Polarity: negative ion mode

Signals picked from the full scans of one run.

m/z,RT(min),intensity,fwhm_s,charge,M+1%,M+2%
721.355,10.64,3.5e1,7,-,-,-
125.924,10.64,2.1e1,5,-,-,-
405.263,10.64,1.5e1,5,-,-,-
206.975,10.64,1.3e1,4,-,-,-
172.831,10.65,8.1e0,4,-,-,-
173.869,10.65,1.6e1,9,-,-,-
114.932,10.65,1.6e1,16,-,-,-
100.932,10.66,3.8e1,37,-,-,-
141.862,10.66,7.2e0,4,-,-,-
187.976,10.66,6.1e0,3,-,-,-
273.787,10.66,6.1e0,5,-,-,-
189.851,10.66,5.1e0,5,-,-,-
102.950,10.67,2.8e1,4,-,-,-
146.935,10.67,1.5e1,7,-,-,-
103.924,10.67,1.3e1,3,-,-,-
134.985,10.67,1.0e1,6,-,-,-
195.820,10.67,9.1e0,3,-,-,-
118.996,10.67,7.2e0,5,-,-,-
144.925,10.68,1.8e1,5,-,-,-
199.854,10.68,1.6e1,4,-,-,-
218.861,10.68,1.1e1,3,-,-,-
135.899,10.71,1.0e1,5,-,-,-
157.868,10.71,7.5e0,7,-,-,-
199.845,10.72,1.6e1,5,-,-,-
339.194,10.72,9.1e0,5,-,-,-
122.895,10.73,1.2e1,9,-,-,-
178.980,10.73,8.1e0,2,-,-,-
199.811,10.73,7.1e0,5,-,-,-
125.931,10.74,1.9e1,5,-,-,-
141.866,10.74,1.4e1,7,-,-,-
118.934,10.74,1.1e1,3,-,-,-
112.986,10.74,9.1e0,4,-,-,-
101.952,10.75,8.1e0,5,-,-,-
188.852,10.75,7.1e0,8,-,-,-
198.862,10.76,6.1e0,3,-,-,-
146.939,10.76,1.8e1,7,-,-,-
418.977,10.80,1.3e1,4,-,-,-
113.929,10.80,7.1e0,4,-,-,-
145.932,10.81,1.2e1,6,-,-,-
118.922,10.81,1.0e1,2,-,-,-
102.950,10.82,2.6e1,10,-,-,-
137.012,10.82,2.4e1,5,-,-,-
173.872,10.82,1.5e1,7,-,-,-
136.891,10.82,1.3e1,6,-,-,-
134.990,10.83,9.1e0,6,-,-,-
215.863,10.83,5.1e0,5,-,-,-
101.932,10.86,8.0e0,5,-,-,-
164.837,10.87,9.4e0,4,-,-,-
144.922,10.87,1.7e1,7,-,-,-
112.983,10.87,7.1e0,6,-,-,-
216.851,10.89,1.4e1,6,-,-,-
206.974,10.89,1.2e1,9,-,-,-
162.982,10.90,1.0e1,3,-,-,-
205.835,10.90,9.1e0,5,-,-,-
197.854,10.90,8.9e0,3,-,-,-
160.843,10.91,1.7e1,11,-,-,-
183.019,10.91,1.1e1,7,-,-,-
174.872,10.92,1.4e1,6,-,-,-
379.214,10.92,1.0e1,3,-,-,-
195.814,10.93,1.3e1,9,-,-,-
172.870,10.93,8.1e0,6,-,-,-
352.855,10.93,4.1e0,4,-,-,-
153.872,10.93,7.1e0,5,-,-,-
178.977,10.93,6.1e0,4,-,-,-
125.876,10.94,3.0e1,8,-,-,-
136.894,10.95,1.4e1,4,-,-,-
123.904,10.96,7.1e0,6,-,-,-
150.916,10.96,5.1e0,3,-,-,-
146.937,10.98,1.6e1,11,-,-,-
103.922,10.98,1.3e1,11,-,-,-
207.840,10.98,1.2e1,4,-,-,-
122.895,10.98,6.1e0,5,-,-,-
145.931,10.99,1.4e1,8,-,-,-
485.274,10.99,1.2e1,5,-,-,-
171.882,10.99,5.2e0,3,-,-,-
102.947,11.00,3.1e1,5,-,-,-
157.867,11.00,6.1e0,5,-,-,-
137.009,11.01,3.0e1,7,-,-,-
162.985,11.02,1.0e1,9,-,-,-
187.860,11.02,9.1e0,5,-,-,-
141.874,11.02,7.0e0,6,-,-,-
145.935,11.03,6.4e0,7,-,-,-
206.818,11.03,4.1e0,3,-,-,-
118.994,11.04,7.1e0,6,-,-,-
198.867,11.04,5.1e0,4,-,-,-
136.887,11.05,1.3e1,3,-,-,-
188.859,11.06,1.2e1,3,-,-,-
144.923,11.08,1.6e1,5,-,-,-
101.933,11.08,1.4e1,13,-,-,-
170.837,11.08,1.3e1,5,-,-,-
410.733,11.08,3.0e0,3,-,-,-
173.872,11.09,1.3e1,5,-,-,-
135.898,11.09,8.1e0,4,-,-,-
183.014,11.09,1.5e1,3,-,-,-
272.790,11.09,1.0e1,5,-,-,-
141.866,11.09,8.1e0,4,-,-,-
153.874,11.13,1.0e1,3,-,-,-
161.853,11.13,6.1e0,6,-,-,-
118.931,11.14,1.5e1,5,-,-,-
513.304,11.14,7.1e0,3,-,-,-
127.870,11.15,2.1e1,16,-,-,-
101.942,11.15,6.1e0,3,-,-,-
287.783,11.15,6.1e0,3,-,-,-
125.928,11.16,2.6e1,35,-,-,-
103.918,11.16,1.5e1,5,-,-,-
134.992,11.16,1.1e1,7,-,-,-
262.855,11.16,8.1e0,5,-,-,-
206.974,11.17,1.3e1,4,-,-,-
173.870,11.18,2.1e1,7,-,-,-
102.948,11.19,2.3e1,2,-,-,-
118.926,11.19,1.0e1,4,-,-,-
112.981,11.19,7.3e0,3,-,-,-
170.873,11.19,7.1e0,3,-,-,-
168.837,11.20,5.5e0,6,-,-,-
125.934,11.21,1.5e1,7,-,-,-
162.979,11.21,1.1e1,5,-,-,-
113.926,11.21,8.1e0,4,-,-,-
118.930,11.22,1.2e1,4,-,-,-
187.851,11.22,9.6e0,6,-,-,-
145.943,11.22,4.1e0,3,-,-,-
145.933,11.23,1.4e1,6,-,-,-
199.850,11.24,2.1e1,6,-,-,-
405.265,11.26,1.4e1,5,-,-,-
141.870,11.26,1.0e1,10,-,-,-
485.270,11.26,8.7e0,4,-,-,-
337.206,11.26,7.1e0,4,-,-,-
352.854,11.26,5.1e0,4,-,-,-
311.160,11.26,3.0e0,4,-,-,-
127.871,11.26,2.1e1,7,-,-,-
172.863,11.26,1.2e1,6,-,-,-
559.297,11.26,1.0e1,8,-,-,-
157.865,11.26,1.0e1,5,-,-,-
134.896,11.27,2.0e1,5,-,-,-
122.893,11.27,6.1e0,4,-,-,-
117.925,11.28,3.7e1,4,-,-,-
125.875,11.28,3.4e1,11,-,-,-
197.814,11.28,1.4e1,8,-,-,-
135.905,11.28,6.1e0,4,-,-,-
160.846,11.29,1.9e1,7,-,-,-
118.924,11.29,1.4e1,9,-,-,-
102.950,11.30,2.6e1,9,-,-,-
168.841,11.30,9.1e0,6,-,-,-
270.867,11.30,6.1e0,7,-,-,-
103.923,11.31,9.5e0,4,-,-,-
162.840,11.32,1.9e1,8,-,-,-
187.853,11.32,1.0e1,4,-,-,-
197.866,11.33,6.8e0,6,-,-,-
298.157,11.34,1.1e1,2,-,-,-
172.830,11.34,1.1e1,4,-,-,-
206.969,11.35,1.2e1,2,-,-,-
297.157,11.36,2.6e1,4,-,-,-
114.931,11.36,1.5e1,6,-,-,-
155.870,11.36,8.6e0,12,-,-,-
117.926,11.37,3.3e1,5,-,-,-
135.899,11.37,1.0e1,9,-,-,-
134.986,11.37,6.5e0,6,-,-,-
157.864,11.37,6.1e0,5,-,-,-
205.835,11.38,6.6e0,5,-,-,-
218.859,11.38,5.1e0,3,-,-,-
129.869,11.38,4.1e0,4,-,-,-
117.928,11.39,3.4e1,42,-,-,-
162.981,11.39,1.1e1,4,-,-,-
200.860,11.39,1.1e1,4,-,-,-
197.809,11.40,1.7e1,4,-,-,-
272.788,11.40,1.7e1,6,-,-,-
183.013,11.41,1.3e1,3,-,-,-
118.987,11.42,5.1e0,7,-,-,-
136.883,11.44,1.6e1,3,-,-,-
160.839,11.44,1.6e1,4,-,-,-
216.851,11.46,1.0e1,5,-,-,-
207.831,11.46,6.1e0,5,-,-,-
161.901,11.47,4.9e0,4,-,-,-
145.922,11.48,1.3e1,5,-,-,-
178.976,11.48,8.1e0,12,-,-,-
486.278,11.48,5.6e0,5,-,-,-
141.866,11.49,1.0e1,4,-,-,-
112.988,11.49,9.1e0,11,-,-,-
160.841,11.50,1.4e1,4,-,-,-
145.922,11.50,1.3e1,5,-,-,-
197.810,11.51,1.5e1,6,-,-,-
168.835,11.51,1.0e1,9,-,-,-
137.008,11.52,2.9e1,9,-,-,-
188.859,11.52,7.1e0,5,-,-,-
125.873,11.53,2.3e1,3,-,-,-
127.872,11.53,2.1e1,24,-,-,-
217.854,11.53,8.4e0,3,-,-,-
165.860,11.53,4.1e0,4,-,-,-
187.848,11.53,1.3e1,4,-,-,-
143.988,11.53,5.0e0,4,-,-,-
118.922,11.55,1.2e1,5,-,-,-
159.871,11.55,8.1e0,3,-,-,-
173.870,11.56,2.1e1,4,-,-,-
134.896,11.58,3.1e1,14,-,-,-
208.831,11.58,7.9e0,5,-,-,-
153.877,11.58,7.1e0,5,-,-,-
325.191,11.58,5.2e0,6,-,-,-
145.929,11.58,9.7e0,5,-,-,-
206.827,11.58,8.1e0,8,-,-,-
102.945,11.59,2.5e1,5,-,-,-
137.011,11.60,3.0e1,5,-,-,-
